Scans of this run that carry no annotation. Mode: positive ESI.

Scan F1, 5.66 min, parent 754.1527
184.072 ... 100.0
694.234 ... 32.0
694.463 ... 42.6

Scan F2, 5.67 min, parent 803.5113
219.175 ... 100.0
220.178 ... 76.3
221.181 ... 18.2
620.475 ... 8.2
744.471 ... 6.9
786.532 ... 31.9

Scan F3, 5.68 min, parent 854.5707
184.073 ... 13.2
476.315 ... 0.9
502.326 ... 1.1
573.484 ... 1.2
577.517 ... 11.5
600.289 ... 1.0
670.498 ... 0.6
671.491 ... 0.6
794.501 ... 3.0
795.479 ... 1.5
837.549 ... 1.9
851.868 ... 0.8
854.565 ... 100.0

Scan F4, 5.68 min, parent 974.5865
184.073 ... 13.4
780.554 ... 100.0
974.577 ... 22.9

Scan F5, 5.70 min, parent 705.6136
184.073 ... 100.0
185.076 ... 31.7
186.078 ... 12.7

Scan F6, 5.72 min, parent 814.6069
184.073 ... 17.2
756.555 ... 100.0
814.606 ... 15.6

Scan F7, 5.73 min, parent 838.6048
184.073 ... 15.4
780.555 ... 100.0
838.608 ... 12.2

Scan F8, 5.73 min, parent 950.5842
184.073 ... 10.4
756.555 ... 100.0
950.582 ... 25.6

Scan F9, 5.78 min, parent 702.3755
184.073 ... 100.0

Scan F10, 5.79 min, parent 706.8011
184.074 ... 100.0
185.077 ... 42.8
186.078 ... 36.6
187.081 ... 5.5
688.577 ... 4.2

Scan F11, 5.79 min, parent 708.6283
86.100 ... 4.5
125.001 ... 5.9
184.073 ... 100.0
185.077 ... 48.8
186.078 ... 37.0
187.082 ... 19.9
649.504 ... 7.2

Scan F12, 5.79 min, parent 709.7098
184.075 ... 14.4
185.075 ... 4.8
186.076 ... 10.0
520.504 ... 5.9
526.519 ... 58.9
650.514 ... 100.0

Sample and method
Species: Homo sapiens
Material: plasma
Method: QTOF positive mode
Dataset: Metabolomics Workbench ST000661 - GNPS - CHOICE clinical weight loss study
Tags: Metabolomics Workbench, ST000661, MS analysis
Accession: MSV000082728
